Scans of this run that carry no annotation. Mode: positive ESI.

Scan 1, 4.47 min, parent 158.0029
peak 158.0026 2 / peak 153.9558 3 / peak 146.9613 5 / peak 135.9453 10 / peak 133.9746 3 / peak 128.9508 20 / peak 125.0026 98 / peak 117.9596 11 / peak 115.9642 20 / peak 114.9717 2 / peak 107.9507 3 / peak 106.9922 100 / peak 102.0916 4 / peak 97.0079 32 / peak 92.9484 2 / peak 90.9481 3 / peak 88.9689 3 / peak 78.9975 19 / peak 76.9335 4 / peak 74.9381 7 / peak 72.9377 2 / peak 55.9351 16

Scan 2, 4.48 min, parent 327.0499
peak 327.0495 98 / peak 300.0560 1 / peak 299.0548 27 / peak 285.0390 5 / peak 281.1185 1 / peak 281.0443 5 / peak 278.8417 1 / peak 272.0637 8 / peak 271.0598 100 / peak 258.0468 2 / peak 257.0439 40 / peak 207.0288 34 / peak 189.0181 24 / peak 137.0594 1 / peak 109.1009 1 / peak 98.9844 33 / peak 95.0859 2 / peak 89.0604 1 / peak 67.0549 1 / peak 65.0631 6 / peak 65.0595 3 / peak 57.0704 1

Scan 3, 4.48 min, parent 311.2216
peak 293.2104 4 / peak 237.1119 23 / peak 210.1209 9 / peak 209.1171 100 / peak 191.1070 5 / peak 181.0498 5 / peak 153.0542 7 / peak 151.1118 4 / peak 139.1115 8 / peak 137.0962 4 / peak 109.1015 10 / peak 99.0808 4 / peak 98.0968 12 / peak 95.0858 10 / peak 93.0703 6 / peak 83.0496 4 / peak 81.0704 5 / peak 71.0861 9 / peak 69.0704 4 / peak 67.0548 7 / peak 63.9923 9 / peak 57.0705 12

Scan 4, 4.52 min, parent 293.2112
peak 177.1275 48 / peak 163.1118 52 / peak 161.0963 34 / peak 159.1166 19 / peak 151.1118 100 / peak 133.1012 18 / peak 131.0858 19 / peak 121.1015 17 / peak 107.0857 18 / peak 107.0495 39 / peak 99.0809 34 / peak 95.0860 35 / peak 95.0496 39 / peak 93.0704 39 / peak 91.0548 25 / peak 83.0861 26 / peak 81.0704 34 / peak 79.0548 28 / peak 71.0862 70 / peak 69.0705 29 / peak 67.0549 31 / peak 55.0550 22

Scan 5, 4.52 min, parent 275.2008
peak 275.2005 100 / peak 257.1909 34 / peak 163.1116 34 / peak 161.0962 67 / peak 159.1168 75 / peak 151.1117 37 / peak 147.1169 40 / peak 145.1012 30 / peak 133.1012 72 / peak 131.0858 32 / peak 119.0858 49 / peak 107.0497 36 / peak 105.0700 52 / peak 99.0809 47 / peak 95.0860 45 / peak 93.0703 41 / peak 91.0547 37 / peak 81.0704 36 / peak 79.0548 36 / peak 71.0862 60 / peak 69.0706 32 / peak 67.0550 32

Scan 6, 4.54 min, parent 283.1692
peak 283.1692 28 / peak 265.1581 9 / peak 238.1673 12 / peak 237.1637 100 / peak 209.1325 26 / peak 197.1326 10 / peak 195.1168 37 / peak 187.1119 7 / peak 184.1243 26 / peak 183.1168 68 / peak 181.1013 33 / peak 171.1168 19 / peak 169.1011 23 / peak 157.1012 21 / peak 155.0854 10 / peak 145.1012 34 / peak 143.0855 24 / peak 107.0859 8 / peak 105.0703 8 / peak 95.0859 9 / peak 93.0703 18 / peak 81.0704 10

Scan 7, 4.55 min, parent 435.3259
peak 435.3258 66 / peak 389.3196 67 / peak 213.1637 50 / peak 201.1638 66 / peak 199.1480 39 / peak 189.1642 46 / peak 187.1478 50 / peak 175.1481 65 / peak 173.1325 73 / peak 159.1168 64 / peak 149.1327 40 / peak 147.1165 44 / peak 145.1013 57 / peak 135.1170 42 / peak 133.1012 70 / peak 121.1012 68 / peak 119.0858 96 / peak 109.1015 80 / peak 107.0859 83 / peak 95.0860 100 / peak 93.0702 39 / peak 81.0705 52

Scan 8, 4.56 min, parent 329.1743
peak 329.1726 8 / peak 283.1685 18 / peak 268.2625 4 / peak 237.1639 10 / peak 195.1165 7 / peak 184.1245 3 / peak 183.1168 9 / peak 157.1011 4 / peak 149.0598 17 / peak 146.1046 7 / peak 145.1011 100 / peak 139.0752 7 / peak 121.0652 16 / peak 111.0806 12 / peak 107.0858 7 / peak 105.0701 8 / peak 98.9845 7 / peak 95.0859 14 / peak 93.0703 59 / peak 91.0545 4 / peak 81.0703 4 / peak 67.0547 3

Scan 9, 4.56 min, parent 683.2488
peak 325.1427 1 / peak 297.1119 4 / peak 293.1186 2 / peak 281.0813 4 / peak 253.0850 1 / peak 178.0582 3 / peak 177.0545 87 / peak 175.0755 1 / peak 163.0752 1 / peak 163.0393 1 / peak 161.0601 3 / peak 151.0750 1 / peak 148.0475 3 / peak 147.0440 100 / peak 145.0283 39 / peak 137.0597 8 / peak 131.0488 5 / peak 119.0493 10 / peak 117.0337 3 / peak 91.0546 3

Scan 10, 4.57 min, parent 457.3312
peak 189.1643 9 / peak 185.1328 10 / peak 175.1479 16 / peak 173.1328 20 / peak 171.1169 19 / peak 161.1327 9 / peak 159.1168 16 / peak 149.1323 10 / peak 147.1169 17 / peak 145.1009 20 / peak 137.1325 83 / peak 135.1171 22 / peak 133.1014 27 / peak 123.1171 47 / peak 121.1017 29 / peak 119.0858 18 / peak 109.1016 42 / peak 107.0858 26 / peak 95.0859 100 / peak 93.0703 18 / peak 81.0704 80 / peak 69.0704 20

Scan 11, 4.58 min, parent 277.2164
peak 277.2157 41 / peak 235.1689 21 / peak 161.1325 20 / peak 149.1328 35 / peak 147.1165 30 / peak 145.1015 17 / peak 135.1168 62 / peak 133.1015 32 / peak 121.1014 71 / peak 119.0856 25 / peak 109.1015 29 / peak 107.0858 85 / peak 105.0702 28 / peak 95.0859 60 / peak 93.0703 100 / peak 91.0547 23 / peak 83.0861 30 / peak 81.0704 72 / peak 79.0548 52 / peak 69.0705 40 / peak 67.0549 40 / peak 55.0550 33

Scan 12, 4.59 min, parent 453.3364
peak 213.1639 31 / peak 201.1636 46 / peak 189.1638 44 / peak 187.1487 38 / peak 175.1479 46 / peak 173.1320 41 / peak 161.1323 58 / peak 159.1169 44 / peak 149.1321 29 / peak 147.1169 44 / peak 145.1009 46 / peak 135.1167 50 / peak 133.1012 44 / peak 123.1171 30 / peak 121.1013 66 / peak 119.0857 72 / peak 109.1014 49 / peak 107.0859 64 / peak 105.0700 27 / peak 95.0859 100 / peak 93.0702 31 / peak 81.0704 46

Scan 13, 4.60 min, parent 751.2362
peak 291.1023 2 / peak 201.0526 6 / peak 199.0361 2 / peak 185.0575 5 / peak 179.0702 4 / peak 178.0584 1 / peak 177.0546 33 / peak 163.0755 11 / peak 161.0595 15 / peak 147.0441 12 / peak 145.0287 8 / peak 133.0650 7 / peak 132.0525 4 / peak 131.0491 100 / peak 119.0494 1 / peak 105.0701 5 / peak 103.0545 10

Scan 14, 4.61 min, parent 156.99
peak 148.0181 1 / peak 142.0777 3 / peak 133.9747 16 / peak 133.9500 1 / peak 130.0080 2 / peak 126.9555 3 / peak 125.0026 86 / peak 116.9723 2 / peak 115.9643 100 / peak 114.9655 2 / peak 113.9639 2 / peak 110.0714 2 / peak 106.9922 82 / peak 102.0917 2 / peak 97.0079 28 / peak 92.9485 10 / peak 78.9975 15 / peak 74.9381 29 / peak 72.9376 2 / peak 63.0028 1 / peak 60.9872 1 / peak 53.9398 2

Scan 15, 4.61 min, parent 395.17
peak 312.1198 4 / peak 311.1169 49 / peak 182.1540 13 / peak 161.1322 9 / peak 159.1169 2 / peak 135.1168 1 / peak 133.1015 1 / peak 119.0858 2 / peak 107.0858 1 / peak 105.0701 2 / peak 99.1000 5 / peak 98.0968 100 / peak 96.0812 1 / peak 95.0858 3 / peak 85.0653 2 / peak 81.0704 5 / peak 57.0706 3

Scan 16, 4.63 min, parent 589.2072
peak 343.1554 4 / peak 325.1425 6 / peak 297.1126 21 / peak 293.1166 11 / peak 285.1112 5 / peak 283.1325 5 / peak 265.1216 4 / peak 265.0855 14 / peak 247.0593 7 / peak 205.0493 20 / peak 201.0545 8 / peak 190.0583 6 / peak 189.0905 15 / peak 189.0545 100 / peak 177.0909 11 / peak 177.0543 4 / peak 175.0752 19 / peak 163.0753 10 / peak 161.0596 23 / peak 151.0752 10 / peak 137.0597 47 / peak 107.0495 4

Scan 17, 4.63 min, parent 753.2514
peak 753.2521 58 / peak 559.1942 5 / peak 395.1108 7 / peak 381.1285 15 / peak 380.1228 100 / peak 379.1149 18 / peak 365.0982 33 / peak 351.1165 6 / peak 244.0711 8 / peak 216.0392 26 / peak 202.0602 18 / peak 201.0519 9 / peak 185.0571 58 / peak 179.0702 8 / peak 177.0547 30 / peak 175.0366 36 / peak 172.0491 32 / peak 171.0423 17 / peak 163.0759 6 / peak 159.0416 44 / peak 147.0439 5 / peak 131.0490 34

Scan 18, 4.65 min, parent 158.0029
peak 153.9559 3 / peak 146.9612 4 / peak 135.9698 2 / peak 135.9453 7 / peak 133.9746 4 / peak 130.0078 2 / peak 128.9508 17 / peak 125.0026 100 / peak 117.9596 14 / peak 115.9643 24 / peak 107.9507 2 / peak 106.9922 95 / peak 102.0917 4 / peak 97.0079 29 / peak 92.9483 3 / peak 90.9481 3 / peak 88.9688 3 / peak 78.9975 18 / peak 76.9335 4 / peak 74.9381 9 / peak 72.9377 2 / peak 55.9351 14

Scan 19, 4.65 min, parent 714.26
peak 312.0945 1 / peak 311.0912 3 / peak 297.1117 2 / peak 205.0491 2 / peak 189.0912 1 / peak 189.0546 4 / peak 178.0579 14 / peak 177.0546 100 / peak 175.0753 2 / peak 163.0753 2 / peak 163.0387 1 / peak 161.0596 4 / peak 151.0387 1 / peak 149.0595 2 / peak 146.0317 5 / peak 145.0284 46 / peak 137.0598 6 / peak 133.0650 1 / peak 131.0491 6 / peak 117.0336 5 / peak 105.0700 1 / peak 89.0389 1

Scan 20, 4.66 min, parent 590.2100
peak 325.1430 5 / peak 298.1150 4 / peak 297.1121 17 / peak 293.1163 9 / peak 285.1115 5 / peak 265.0857 14 / peak 247.0594 8 / peak 205.0493 20 / peak 201.0547 9 / peak 190.0580 17 / peak 189.0903 13 / peak 189.0545 100 / peak 177.0910 13 / peak 175.0754 20 / peak 163.0753 12 / peak 162.0629 4 / peak 161.0596 24 / peak 151.0755 9 / peak 138.0633 4 / peak 137.0597 45 / peak 107.0495 4 / peak 63.9749 17

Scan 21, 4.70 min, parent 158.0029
peak 153.9558 2 / peak 146.9613 5 / peak 135.9699 2 / peak 135.9454 8 / peak 133.9746 3 / peak 130.0079 3 / peak 128.9508 17 / peak 125.0026 99 / peak 117.9597 13 / peak 115.9643 22 / peak 107.9508 3 / peak 106.9922 100 / peak 102.0917 4 / peak 97.0080 32 / peak 92.9485 3 / peak 90.9481 3 / peak 88.9689 3 / peak 78.9975 20 / peak 76.9335 4 / peak 74.9381 9 / peak 72.9377 2 / peak 55.9351 13

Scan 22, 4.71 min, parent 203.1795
peak 203.1794 100 / peak 180.9841 4 / peak 175.1483 10 / peak 162.9735 5 / peak 161.1325 18 / peak 148.1204 3 / peak 147.1168 49 / peak 135.1167 3 / peak 133.1012 22 / peak 123.1170 20 / peak 121.1014 18 / peak 119.0857 19 / peak 109.1015 42 / peak 107.0858 28 / peak 105.0702 20 / peak 96.0892 3 / peak 95.0859 73 / peak 93.0703 9 / peak 84.9602 19 / peak 81.0704 26 / peak 69.0705 6 / peak 67.0549 5

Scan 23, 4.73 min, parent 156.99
peak 148.0183 2 / peak 142.0819 1 / peak 133.9747 16 / peak 133.0774 1 / peak 130.0080 2 / peak 126.9556 3 / peak 125.0026 84 / peak 116.9731 2 / peak 115.9643 100 / peak 114.9653 2 / peak 113.9637 2 / peak 110.0717 2 / peak 106.9923 77 / peak 102.0918 2 / peak 97.0080 25 / peak 92.9485 10 / peak 78.9975 15 / peak 74.9381 28 / peak 72.9377 2 / peak 63.0029 1 / peak 60.9872 1 / peak 53.9398 2

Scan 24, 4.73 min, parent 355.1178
peak 308.8991 2 / peak 289.0858 4 / peak 261.0911 6 / peak 259.0745 2 / peak 231.0808 2 / peak 203.1798 2 / peak 177.0548 2 / peak 173.0598 4 / peak 161.0596 11 / peak 149.0597 2 / peak 147.1170 2 / peak 136.0466 4 / peak 135.0441 100 / peak 131.0492 17 / peak 125.0021 1 / peak 121.1014 2 / peak 119.0858 1 / peak 109.1014 2 / peak 107.0856 2 / peak 105.0700 2 / peak 95.0860 4 / peak 81.0704 3

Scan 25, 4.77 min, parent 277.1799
peak 165.1275 13 / peak 164.1196 23 / peak 153.1274 15 / peak 151.1118 47 / peak 149.0959 4 / peak 137.0961 6 / peak 135.1170 4 / peak 125.0962 10 / peak 125.0599 66 / peak 123.0806 10 / peak 121.1014 4 / peak 113.0600 7 / peak 109.1015 23 / peak 107.0859 9 / peak 97.0652 100 / peak 95.0859 13 / peak 95.0496 4 / peak 93.0704 4 / peak 81.0704 4 / peak 79.0548 5 / peak 69.0705 4 / peak 67.0549 7

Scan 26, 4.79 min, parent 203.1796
peak 203.1796 100 / peak 175.1482 14 / peak 161.1325 25 / peak 148.1202 4 / peak 147.1169 57 / peak 135.1169 5 / peak 133.1013 32 / peak 123.1170 11 / peak 121.1014 20 / peak 119.0858 27 / peak 109.1015 44 / peak 107.0859 35 / peak 105.0703 25 / peak 95.0860 64 / peak 93.0703 13 / peak 91.0547 5 / peak 84.9602 10 / peak 83.0860 4 / peak 81.0704 26 / peak 69.0705 7 / peak 67.0549 6 / peak 55.0549 3

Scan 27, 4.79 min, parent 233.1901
peak 189.1636 16 / peak 188.1515 11 / peak 187.1481 100 / peak 177.0909 34 / peak 173.1325 51 / peak 172.1245 11 / peak 161.1323 12 / peak 159.1169 44 / peak 147.1168 24 / peak 145.1011 36 / peak 133.1013 66 / peak 131.0855 12 / peak 121.1014 48 / peak 119.0857 24 / peak 109.1015 9 / peak 107.0858 12 / peak 105.0702 10 / peak 95.0860 48 / peak 93.0701 11 / peak 69.0705 20 / peak 67.0548 26 / peak 57.0706 15

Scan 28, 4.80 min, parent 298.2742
peak 155.1431 23 / peak 147.1165 24 / peak 141.1273 25 / peak 135.1168 16 / peak 133.1016 25 / peak 123.1171 42 / peak 121.1015 21 / peak 119.0858 19 / peak 109.1016 53 / peak 107.0858 32 / peak 97.1016 69 / peak 95.0860 98 / peak 93.0705 26 / peak 83.0860 67 / peak 81.0704 100 / peak 79.0550 18 / peak 71.0861 68 / peak 69.0705 73 / peak 67.0549 46 / peak 60.0451 18 / peak 57.0706 58 / peak 55.0549 26

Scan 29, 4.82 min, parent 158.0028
peak 158.0029 2 / peak 153.9558 3 / peak 146.9612 4 / peak 135.9699 2 / peak 135.9454 8 / peak 133.9747 4 / peak 130.0078 2 / peak 128.9508 16 / peak 125.0026 100 / peak 117.9597 16 / peak 115.9643 25 / peak 107.9507 2 / peak 106.9922 96 / peak 102.0917 4 / peak 97.0080 31 / peak 92.9485 3 / peak 90.9481 2 / peak 78.9975 18 / peak 76.9335 5 / peak 74.9381 10 / peak 72.9377 2 / peak 55.9351 13

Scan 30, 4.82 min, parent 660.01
peak 363.1189 17 / peak 352.9918 2 / peak 351.9883 36 / peak 346.1097 4 / peak 345.1075 49 / peak 289.0453 4 / peak 287.0664 2 / peak 277.0450 2 / peak 221.0799 4 / peak 211.0975 2 / peak 205.0851 3 / peak 201.9819 6 / peak 195.1016 34 / peak 194.0918 4 / peak 193.0858 30 / peak 185.0193 14 / peak 179.1064 14 / peak 170.0271 2 / peak 169.0243 100 / peak 139.0136 4 / peak 111.0191 1 / peak 69.0704 2

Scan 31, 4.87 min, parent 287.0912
peak 287.0912 100 / peak 273.0715 6 / peak 272.0677 66 / peak 271.0598 1 / peak 257.0455 5 / peak 255.0608 4 / peak 254.0573 46 / peak 243.0648 2 / peak 235.8959 2 / peak 226.0621 11 / peak 201.0548 3 / peak 119.0859 1 / peak 105.0703 1 / peak 95.0859 1 / peak 81.0702 1

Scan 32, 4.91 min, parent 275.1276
peak 275.1276 66 / peak 261.1076 12 / peak 260.1042 100 / peak 259.0958 5 / peak 245.0808 9 / peak 244.1096 13 / peak 243.1025 2 / peak 229.0854 8 / peak 228.0780 20 / peak 213.0540 4 / peak 159.1177 4 / peak 147.1170 6 / peak 133.1013 9 / peak 119.0857 7 / peak 109.1015 5 / peak 107.0857 6 / peak 105.0703 7 / peak 95.0859 5 / peak 93.0703 4 / peak 91.0548 5 / peak 81.0704 5 / peak 67.0548 2

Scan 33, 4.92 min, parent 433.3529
peak 361.3094 25 / peak 139.1118 10 / peak 135.1168 37 / peak 133.1017 23 / peak 121.1013 65 / peak 119.0859 21 / peak 109.1020 40 / peak 107.0856 45 / peak 105.0705 16 / peak 97.1017 23 / peak 97.0654 17 / peak 95.0860 100 / peak 93.0703 47 / peak 85.1018 26 / peak 83.0860 36 / peak 81.0705 75 / peak 79.0548 18 / peak 71.0861 32 / peak 69.0705 38 / peak 67.0550 50 / peak 57.0706 33 / peak 55.0549 10

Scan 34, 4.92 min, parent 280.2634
peak 280.2631 100 / peak 262.2532 18 / peak 250.2532 28 / peak 121.1014 16 / peak 119.0857 13 / peak 109.1013 30 / peak 107.0857 20 / peak 97.1015 17 / peak 95.0858 69 / peak 94.0656 12 / peak 93.0702 31 / peak 91.0544 14 / peak 83.0860 29 / peak 82.0657 19 / peak 81.0703 77 / peak 79.0547 31 / peak 69.0705 36 / peak 67.0548 60 / peak 64.0581 12 / peak 57.0706 28 / peak 56.0502 23 / peak 55.0550 28

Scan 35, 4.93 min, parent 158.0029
peak 153.9558 2 / peak 146.9614 4 / peak 142.0775 2 / peak 135.9699 3 / peak 135.9454 7 / peak 133.9747 5 / peak 130.0080 2 / peak 128.9509 14 / peak 125.0027 100 / peak 117.9598 18 / peak 115.9644 32 / peak 107.9508 2 / peak 106.9923 98 / peak 102.0918 4 / peak 97.0080 32 / peak 94.9440 2 / peak 92.9485 4 / peak 90.9482 3 / peak 78.9976 19 / peak 76.9336 5 / peak 74.9381 11 / peak 55.9352 11

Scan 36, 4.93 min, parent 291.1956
peak 291.1954 15 / peak 245.1902 19 / peak 193.1222 32 / peak 179.1070 11 / peak 177.0913 18 / peak 175.1117 19 / peak 151.1118 22 / peak 149.0959 9 / peak 135.0799 9 / peak 131.0853 9 / peak 119.0858 9 / peak 107.0856 13 / peak 107.0497 17 / peak 99.0809 75 / peak 95.0860 21 / peak 95.0497 22 / peak 93.0702 13 / peak 91.0545 10 / peak 81.0705 14 / peak 71.0862 100 / peak 69.0705 10 / peak 67.0549 12

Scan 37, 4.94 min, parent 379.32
peak 361.3101 19 / peak 351.1735 33 / peak 159.1160 20 / peak 135.1167 37 / peak 133.1011 21 / peak 121.1013 56 / peak 119.0856 23 / peak 109.1014 49 / peak 107.0857 57 / peak 105.0703 27 / peak 97.1014 28 / peak 95.0859 83 / peak 93.0704 64 / peak 85.1017 26 / peak 83.0859 31 / peak 81.0704 100 / peak 79.0548 32 / peak 71.0862 36 / peak 69.0705 68 / peak 67.0549 59 / peak 57.0706 36 / peak 55.0550 24

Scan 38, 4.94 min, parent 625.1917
peak 575.1547 18 / peak 565.1699 33 / peak 547.1604 45 / peak 529.1485 43 / peak 519.1674 19 / peak 505.1505 15 / peak 487.1386 62 / peak 470.1300 15 / peak 469.1278 80 / peak 455.0988 16 / peak 441.1242 55 / peak 381.0962 16 / peak 377.0653 100 / peak 193.0496 43 / peak 183.0651 50 / peak 179.0703 14 / peak 169.0494 60 / peak 151.0390 25 / peak 141.0546 18 / peak 125.0963 19 / peak 123.0441 29 / peak 81.0703 16

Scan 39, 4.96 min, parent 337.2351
peak 337.2334 100 / peak 243.1072 7 / peak 173.9702 4 / peak 121.1013 6 / peak 109.1011 8 / peak 107.0858 7 / peak 97.0653 6 / peak 95.0858 11 / peak 81.0703 12 / peak 67.0547 6 / peak 65.9479 13

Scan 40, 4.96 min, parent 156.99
peak 148.0181 1 / peak 142.0778 2 / peak 133.9746 16 / peak 130.0081 1 / peak 126.9554 2 / peak 125.0026 68 / peak 116.9728 2 / peak 116.9605 1 / peak 115.9642 100 / peak 114.9670 1 / peak 113.9638 2 / peak 110.0715 2 / peak 106.9922 63 / peak 102.0916 2 / peak 97.0080 21 / peak 92.9485 9 / peak 78.9975 12 / peak 74.9381 30 / peak 72.9377 2 / peak 63.0028 1 / peak 60.9868 1 / peak 53.9398 1

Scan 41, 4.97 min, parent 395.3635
peak 395.3625 29 / peak 378.3557 5 / peak 377.3524 40 / peak 312.1209 4 / peak 311.1171 32 / peak 198.2041 6 / peak 198.1850 6 / peak 197.2012 100 / peak 182.1539 12 / peak 180.1746 7 / peak 163.1479 4 / peak 121.1010 2 / peak 107.0858 2 / peak 99.1001 3 / peak 98.0968 69 / peak 97.1014 2 / peak 96.0812 2 / peak 95.0857 3 / peak 85.0651 2 / peak 83.0858 3 / peak 81.0701 2 / peak 57.0704 3

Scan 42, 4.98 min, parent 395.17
peak 395.1733 2 / peak 378.3544 4 / peak 377.3523 38 / peak 312.1205 4 / peak 311.1169 53 / peak 198.2047 4 / peak 198.1853 5 / peak 197.2011 87 / peak 182.1539 17 / peak 180.1739 6 / peak 163.1481 3 / peak 159.1164 1 / peak 121.1013 3 / peak 107.0858 3 / peak 99.1002 5 / peak 98.0968 100 / peak 96.0810 3 / peak 95.0858 3 / peak 83.0859 1 / peak 81.0702 4 / peak 69.0704 1 / peak 57.0705 4

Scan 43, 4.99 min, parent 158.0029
peak 158.0028 2 / peak 153.9556 2 / peak 146.9613 5 / peak 135.9700 3 / peak 135.9454 6 / peak 133.9747 5 / peak 130.0079 2 / peak 128.9508 12 / peak 125.0026 100 / peak 117.9597 18 / peak 115.9643 30 / peak 107.9508 2 / peak 106.9922 92 / peak 102.0917 4 / peak 97.0080 30 / peak 94.9438 2 / peak 92.9485 4 / peak 90.9481 2 / peak 78.9975 18 / peak 76.9335 5 / peak 74.9381 11 / peak 55.9351 11

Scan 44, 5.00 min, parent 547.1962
peak 545.2614 2 / peak 505.1839 8 / peak 461.1594 2 / peak 340.1234 2 / peak 339.1224 25 / peak 322.1179 2 / peak 321.1108 7 / peak 311.1276 2 / peak 306.0882 2 / peak 293.1139 4 / peak 293.0811 3 / peak 275.1092 2 / peak 265.0855 2 / peak 261.0918 2 / peak 178.0578 7 / peak 177.0545 100 / peak 161.0597 2 / peak 149.0588 2 / peak 145.0283 58 / peak 117.0335 3 / peak 64.0399 25 / peak 64.0370 3

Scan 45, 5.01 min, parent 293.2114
peak 293.2093 100 / peak 275.2002 23 / peak 155.1066 40 / peak 151.1117 71 / peak 137.0961 50 / peak 133.1011 37 / peak 123.0807 30 / peak 121.1013 31 / peak 119.0856 23 / peak 109.1016 30 / peak 107.0858 40 / peak 105.0701 30 / peak 97.0652 22 / peak 95.0859 64 / peak 95.0494 62 / peak 93.0702 40 / peak 91.0547 28 / peak 81.0703 51 / peak 79.0547 28 / peak 71.0862 24 / peak 69.0703 24 / peak 67.0547 42

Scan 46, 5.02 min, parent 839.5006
peak 839.4995 100 / peak 812.5114 4 / peak 811.5041 22 / peak 712.4370 10 / peak 645.3942 9 / peak 633.3762 4 / peak 632.3722 18 / peak 627.3847 5 / peak 602.3350 2 / peak 601.3314 13 / peak 586.3461 2 / peak 574.3452 2 / peak 573.3350 8 / peak 544.3137 1 / peak 519.2986 7 / peak 518.2952 44 / peak 504.3130 2 / peak 488.4994 1 / peak 483.7144 1 / peak 472.2908 2 / peak 395.2266 1 / peak 296.1594 2

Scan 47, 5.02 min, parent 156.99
peak 148.0184 1 / peak 133.9747 18 / peak 130.0078 1 / peak 126.9554 1 / peak 125.0026 71 / peak 116.9732 2 / peak 116.9608 1 / peak 115.9643 100 / peak 114.9657 2 / peak 113.9640 2 / peak 110.0715 2 / peak 106.9922 60 / peak 102.0916 2 / peak 97.0080 20 / peak 92.9485 10 / peak 78.9975 11 / peak 74.9381 31 / peak 72.9377 1 / peak 63.0027 1 / peak 60.9872 1 / peak 53.9397 1

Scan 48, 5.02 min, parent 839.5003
peak 839.4993 100 / peak 813.5048 2 / peak 812.5067 27 / peak 811.5061 31 / peak 713.4384 10 / peak 712.4352 14 / peak 646.4011 11 / peak 645.3962 12 / peak 633.3775 17 / peak 632.3746 28 / peak 628.3912 3 / peak 627.3845 8 / peak 602.3375 7 / peak 601.3309 19 / peak 585.3383 3 / peak 574.3383 10 / peak 573.3360 16 / peak 519.2980 32 / peak 518.2946 70 / peak 395.2273 5 / peak 309.1905 6 / peak 296.1588 3

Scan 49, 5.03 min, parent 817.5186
peak 464.2513 1 / peak 436.2561 2 / peak 435.2579 3 / peak 408.2683 1 / peak 407.2659 12 / peak 383.2646 2 / peak 336.1912 7 / peak 335.2078 1 / peak 309.2008 1 / peak 308.1967 11 / peak 256.1654 12 / peak 225.1228 2 / peak 157.1336 1 / peak 156.1019 3 / peak 129.0661 3 / peak 128.1071 4 / peak 101.1157 3 / peak 100.1125 100 / peak 100.0398 1 / peak 84.0811 2 / peak 72.0450 1 / peak 58.0658 2

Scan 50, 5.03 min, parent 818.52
peak 436.2600 2 / peak 435.2565 3 / peak 408.2685 4 / peak 407.2658 11 / peak 383.2633 1 / peak 337.1948 2 / peak 336.1913 6 / peak 335.2090 1 / peak 309.1996 3 / peak 308.1967 11 / peak 257.1688 2 / peak 256.1654 11 / peak 225.1232 2 / peak 156.1019 3 / peak 129.0660 2 / peak 128.1071 4 / peak 101.1157 8 / peak 101.0714 1 / peak 100.1124 100 / peak 100.0398 1 / peak 84.0810 3 / peak 58.0659 1

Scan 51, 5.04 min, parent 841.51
peak 841.5060 100 / peak 813.5086 18 / peak 812.5106 41 / peak 714.4409 9 / peak 713.4379 12 / peak 647.4014 3 / peak 646.3950 20 / peak 634.3824 9 / peak 633.3763 33 / peak 632.3768 11 / peak 628.3845 9 / peak 603.3411 10 / peak 602.3367 15 / peak 601.3322 5 / peak 574.3410 13 / peak 573.3408 8 / peak 520.2977 16 / peak 519.2975 74 / peak 518.2949 40 / peak 318.1792 3 / peak 296.1583 4 / peak 64.0065 34

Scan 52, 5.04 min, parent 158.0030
peak 158.0028 2 / peak 148.0184 2 / peak 146.9613 4 / peak 135.9701 3 / peak 135.9454 6 / peak 133.9747 5 / peak 130.0079 2 / peak 128.9509 13 / peak 125.0027 100 / peak 117.9598 15 / peak 115.9644 28 / peak 107.9508 2 / peak 106.9923 92 / peak 102.0918 5 / peak 97.0081 32 / peak 92.9486 3 / peak 90.9481 2 / peak 88.9690 2 / peak 78.9976 17 / peak 76.9335 5 / peak 74.9381 11 / peak 55.9352 10

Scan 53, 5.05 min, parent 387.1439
peak 194.0891 4 / peak 193.0859 58 / peak 178.0596 6 / peak 177.0546 76 / peak 162.0629 6 / peak 161.0596 100 / peak 149.0597 2 / peak 146.0318 1 / peak 145.0284 35 / peak 143.0604 5 / peak 143.0490 2 / peak 134.0682 4 / peak 133.0648 77 / peak 132.0568 1 / peak 117.0333 2 / peak 115.0544 6 / peak 106.0735 2 / peak 105.0702 45 / peak 79.0548 1 / peak 55.0185 1

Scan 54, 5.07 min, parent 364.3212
peak 364.3208 26 / peak 309.0756 5 / peak 295.0966 2 / peak 273.2601 3 / peak 272.2584 34 / peak 257.2668 4 / peak 256.2635 58 / peak 254.2479 3 / peak 242.2477 12 / peak 212.2370 2 / peak 118.0863 6 / peak 102.0918 5 / peak 92.0580 3 / peak 91.0547 100 / peak 89.0603 2 / peak 88.0761 7 / peak 86.0605 3 / peak 71.0861 3 / peak 70.0657 2 / peak 57.0707 3

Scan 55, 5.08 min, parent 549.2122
peak 367.1175 10 / peak 351.1226 4 / peak 339.1227 3 / peak 327.1241 3 / peak 325.1069 5 / peak 323.1275 3 / peak 321.1122 2 / peak 307.0959 2 / peak 295.0973 3 / peak 293.0802 2 / peak 263.1068 2 / peak 191.0709 4 / peak 178.0581 6 / peak 177.0547 100 / peak 167.0701 7 / peak 163.0751 3 / peak 146.0319 2 / peak 145.0285 44 / peak 137.0598 6 / peak 131.0494 10 / peak 117.0336 3 / peak 107.0493 2

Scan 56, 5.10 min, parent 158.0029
peak 158.0029 2 / peak 153.9557 2 / peak 146.9612 3 / peak 135.9700 4 / peak 135.9454 6 / peak 133.9747 6 / peak 130.0079 2 / peak 128.9509 13 / peak 125.0026 100 / peak 117.9597 21 / peak 115.9643 34 / peak 106.9923 97 / peak 102.0917 4 / peak 97.0080 32 / peak 94.9439 2 / peak 92.9485 4 / peak 90.9480 2 / peak 78.9976 19 / peak 76.9335 6 / peak 74.9381 13 / peak 63.0028 2 / peak 55.9351 10

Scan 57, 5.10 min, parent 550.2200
peak 371.1529 1 / peak 368.1219 3 / peak 367.1183 11 / peak 353.1395 2 / peak 352.0919 1 / peak 327.1234 2 / peak 325.1077 5 / peak 308.1023 3 / peak 307.0966 2 / peak 295.0977 2 / peak 291.1028 1 / peak 191.0703 3 / peak 178.0577 13 / peak 177.0546 100 / peak 167.0705 5 / peak 163.0755 2 / peak 149.0597 2 / peak 146.0319 8 / peak 145.0284 44 / peak 137.0595 7 / peak 131.0493 11 / peak 117.0337 4

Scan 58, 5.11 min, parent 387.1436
peak 351.1833 1 / peak 194.0896 4 / peak 193.0860 55 / peak 178.0606 6 / peak 177.0546 72 / peak 162.0626 5 / peak 161.0597 100 / peak 149.0601 4 / peak 146.0313 1 / peak 145.0285 33 / peak 143.0598 6 / peak 143.0498 1 / peak 134.0686 3 / peak 133.0649 70 / peak 117.0336 1 / peak 115.0543 7 / peak 105.0702 46 / peak 79.0546 1

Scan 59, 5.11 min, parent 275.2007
peak 275.2001 100 / peak 257.1897 19 / peak 159.1168 30 / peak 147.1168 57 / peak 145.1013 31 / peak 133.1012 50 / peak 131.0856 30 / peak 121.1013 22 / peak 121.0650 23 / peak 119.0858 32 / peak 109.0652 26 / peak 107.0858 37 / peak 105.0702 49 / peak 95.0859 30 / peak 93.0703 35 / peak 91.0546 22 / peak 83.0498 26 / peak 81.0704 47 / peak 79.0547 20 / peak 69.0704 21 / peak 67.0548 27 / peak 55.0550 20

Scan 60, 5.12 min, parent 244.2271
peak 238.8795 1 / peak 233.8996 2 / peak 228.2045 2 / peak 227.2004 10 / peak 226.2164 4 / peak 210.8842 2 / peak 159.1173 1 / peak 123.1172 1 / peak 116.9722 2 / peak 115.9645 1 / peak 109.1015 5 / peak 97.1018 1 / peak 95.0860 8 / peak 85.1017 7 / peak 83.0860 3 / peak 81.0704 3 / peak 71.0862 9 / peak 69.0705 1 / peak 67.0549 2 / peak 63.0641 1 / peak 62.0607 100 / peak 57.0706 16

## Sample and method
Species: Euphorbiaceae
Acquired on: Q-Exactive Plus
Preparation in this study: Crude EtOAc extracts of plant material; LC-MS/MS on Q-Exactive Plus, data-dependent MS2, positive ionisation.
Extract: ethyl acetate
Setting: New Caledonia
Material: plant crude extract
Method: Q-Exactive Plus, ddMS2, positive mode
Data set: New Caledonian Euphorbiaceae part2
MassIVE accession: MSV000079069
